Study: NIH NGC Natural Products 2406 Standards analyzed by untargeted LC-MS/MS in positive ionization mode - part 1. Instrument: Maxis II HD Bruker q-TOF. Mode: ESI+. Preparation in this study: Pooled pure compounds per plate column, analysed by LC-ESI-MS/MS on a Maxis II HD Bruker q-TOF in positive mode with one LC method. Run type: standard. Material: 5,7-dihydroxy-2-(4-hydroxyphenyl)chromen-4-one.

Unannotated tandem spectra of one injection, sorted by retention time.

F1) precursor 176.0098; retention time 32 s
76.998, 113
86.004, 157
86.992, 95
88.989, 147
95.009, 999
95.999, 187
100.985, 69
102.952, 42
104.015, 405
107.973, 115
113.018, 102
116.006, 566
117.008, 107
117.999, 117
118.993, 103
125.010, 389
146.008, 189

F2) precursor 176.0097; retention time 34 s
86.004, 248
86.994, 62
91.979, 82
93.061, 117
95.010, 999
95.116, 69
96.003, 165
97.007, 113
97.995, 95
98.013, 75
104.014, 992
104.114, 41
107.002, 92
107.018, 73
116.008, 406
116.993, 72
120.005, 72
125.010, 525
126.009, 60
146.008, 160
155.011, 67

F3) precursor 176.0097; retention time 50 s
76.994, 54
86.003, 423
87.020, 66
95.008, 999
96.003, 141
102.956, 53
103.996, 92
104.014, 366
116.007, 597
126.009, 71
137.000, 56
146.009, 112

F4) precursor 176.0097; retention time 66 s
86.004, 233
87.003, 76
94.989, 62
95.009, 999
97.996, 70
104.014, 239
107.001, 41
118.002, 60

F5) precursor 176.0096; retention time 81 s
86.004, 309
87.997, 101
95.010, 999
104.016, 451
106.993, 62
109.026, 75
116.006, 371
125.017, 101
134.945, 52
146.011, 50

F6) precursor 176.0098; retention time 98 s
74.976, 88
76.998, 83
86.004, 293
86.994, 180
95.009, 999
95.074, 63
96.009, 138
96.995, 76
104.016, 515
116.007, 311
116.147, 97
117.000, 79
125.009, 140
126.013, 89
146.006, 69

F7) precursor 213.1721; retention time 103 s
70.065, 175
86.004, 118
86.993, 71
95.010, 948
95.996, 57
104.015, 999
111.022, 58
112.086, 69
116.005, 42
125.010, 81
146.008, 56

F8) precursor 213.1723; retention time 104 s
70.065, 257
76.998, 57
86.004, 207
95.009, 999
104.015, 687
104.095, 47
116.008, 227

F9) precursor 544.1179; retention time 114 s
238.060, 48
283.065, 56
284.071, 103
285.077, 624
286.078, 47
299.096, 47
306.050, 57
313.057, 999
314.061, 83
315.059, 49
322.062, 475
323.064, 46
343.058, 287
344.025, 48
345.031, 58
359.043, 72
362.033, 162
363.039, 363
377.064, 47
378.058, 46
385.077, 55
403.085, 47

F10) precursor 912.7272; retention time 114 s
285.078, 401
286.082, 87
287.089, 45
304.050, 72
307.058, 294
313.055, 447
315.055, 73
322.063, 391
363.043, 168
446.088, 999
447.086, 178
469.114, 250
527.114, 280
527.616, 145
528.122, 52
608.145, 302
608.646, 307
609.146, 55
625.102, 169
689.168, 393
689.667, 261
690.164, 68

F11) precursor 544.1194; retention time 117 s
255.064, 88
270.055, 79
283.060, 143
284.068, 142
285.077, 595
286.082, 94
304.046, 73
307.036, 83
313.057, 999
314.056, 75
316.025, 52
322.061, 749
334.037, 70
343.058, 322
344.028, 75
345.033, 107
346.037, 63
359.053, 54
362.027, 88
363.038, 373
377.060, 82
485.073, 45

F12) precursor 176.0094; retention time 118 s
86.005, 503
87.001, 205
95.009, 999
95.031, 130
95.121, 66
95.999, 137
103.993, 156
104.015, 647
106.999, 166
116.007, 485
138.965, 106
146.011, 559

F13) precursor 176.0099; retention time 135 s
77.980, 94
80.983, 43
95.010, 999
96.004, 83
97.005, 202
104.016, 370
105.016, 70
116.006, 233
125.014, 84
137.004, 67
146.010, 78

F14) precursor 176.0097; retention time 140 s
69.984, 52
76.999, 65
86.004, 553
87.990, 61
95.010, 999
95.993, 104
96.009, 54
97.005, 72
104.015, 786
105.011, 56
106.949, 41
113.020, 81
116.006, 289
118.942, 58
125.012, 207
137.049, 61
146.009, 51

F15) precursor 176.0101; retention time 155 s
77.990, 95
86.002, 366
95.009, 999
104.014, 711
107.000, 90
116.008, 110
137.008, 85

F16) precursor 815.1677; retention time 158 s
123.045, 185
163.044, 335
167.033, 509
245.081, 410
273.078, 999
274.083, 155
277.107, 209
301.025, 133
301.068, 322
319.085, 851
329.038, 137
347.049, 243
357.032, 377
375.040, 472
393.053, 591
411.061, 312
497.101, 621
497.598, 166
498.095, 125
639.069, 115
675.110, 374
693.116, 506

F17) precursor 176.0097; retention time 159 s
71.953, 50
85.993, 57
86.991, 147
94.983, 123
95.009, 999
95.999, 273
97.001, 78
103.970, 145
104.014, 708
116.006, 367
118.995, 193
120.002, 89
125.011, 356
137.009, 94
146.008, 380

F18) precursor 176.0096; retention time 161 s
86.003, 64
86.994, 165
95.009, 999
95.997, 109
104.014, 399
116.006, 114
125.009, 60

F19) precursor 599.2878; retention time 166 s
271.060, 999
272.066, 142
286.045, 99
301.072, 339

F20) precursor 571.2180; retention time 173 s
133.028, 43
178.025, 53
191.036, 41
193.050, 999
194.053, 78
277.109, 473
278.111, 57
295.119, 339
296.122, 71
309.078, 64

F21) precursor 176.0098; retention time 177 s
78.013, 70
86.007, 233
86.993, 70
94.893, 59
95.009, 982
97.007, 104
104.014, 999
113.020, 103
116.006, 518
116.996, 112
125.010, 286
146.007, 287
152.950, 79

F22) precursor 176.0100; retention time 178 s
86.004, 131
86.991, 43
95.009, 999
95.985, 46
96.005, 62
97.002, 50
99.006, 47
103.959, 61
104.014, 659
108.001, 54
108.996, 42
116.007, 437
125.013, 322

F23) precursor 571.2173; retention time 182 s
133.028, 87
178.027, 44
191.033, 43
193.050, 999
194.053, 72
277.108, 382
295.119, 262
315.084, 154
343.082, 124
345.101, 48
369.106, 49

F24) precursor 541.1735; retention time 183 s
119.050, 73
137.058, 76
149.061, 75
167.034, 216
243.065, 83
285.042, 97
300.063, 128
313.068, 69
315.052, 400
315.088, 999
316.094, 163
330.073, 121
339.053, 197
343.083, 819
344.087, 116
345.098, 261
354.072, 200
369.099, 596
370.102, 96
473.127, 97
493.152, 226
523.161, 147

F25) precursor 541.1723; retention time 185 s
128.062, 64
137.062, 152
167.031, 218
243.065, 95
271.062, 98
285.041, 195
293.087, 66
299.062, 82
300.064, 164
311.056, 77
313.072, 96
315.050, 251
315.088, 999
316.095, 109
330.080, 254
339.053, 177
343.081, 560
344.085, 81
345.096, 289
369.100, 535
493.154, 190
523.164, 165

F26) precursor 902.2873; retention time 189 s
337.110, 46
397.131, 572
398.135, 104
425.126, 999
426.129, 198

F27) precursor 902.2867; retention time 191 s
219.065, 87
337.111, 58
397.131, 652
398.133, 130
425.125, 999
426.129, 147

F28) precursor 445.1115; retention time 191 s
122.059, 770
125.018, 917
151.039, 471
153.089, 350
367.045, 478
367.070, 999
368.081, 368
407.016, 457

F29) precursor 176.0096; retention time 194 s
76.997, 107
77.988, 51
86.005, 235
86.994, 146
93.040, 56
94.876, 41
95.009, 999
96.003, 49
104.015, 608
116.005, 208
118.995, 135
120.003, 42
125.010, 60
129.008, 43
146.008, 136
170.998, 55

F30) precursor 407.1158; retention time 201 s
149.059, 31
203.034, 56
205.048, 34
207.069, 39
291.067, 32
293.075, 34
320.070, 27
321.080, 40
333.072, 33
347.044, 22
348.063, 93
349.072, 121
350.077, 38
359.052, 32
363.089, 45
364.097, 32
376.046, 28
377.067, 136
378.074, 43
379.117, 25
392.093, 150
407.115, 999
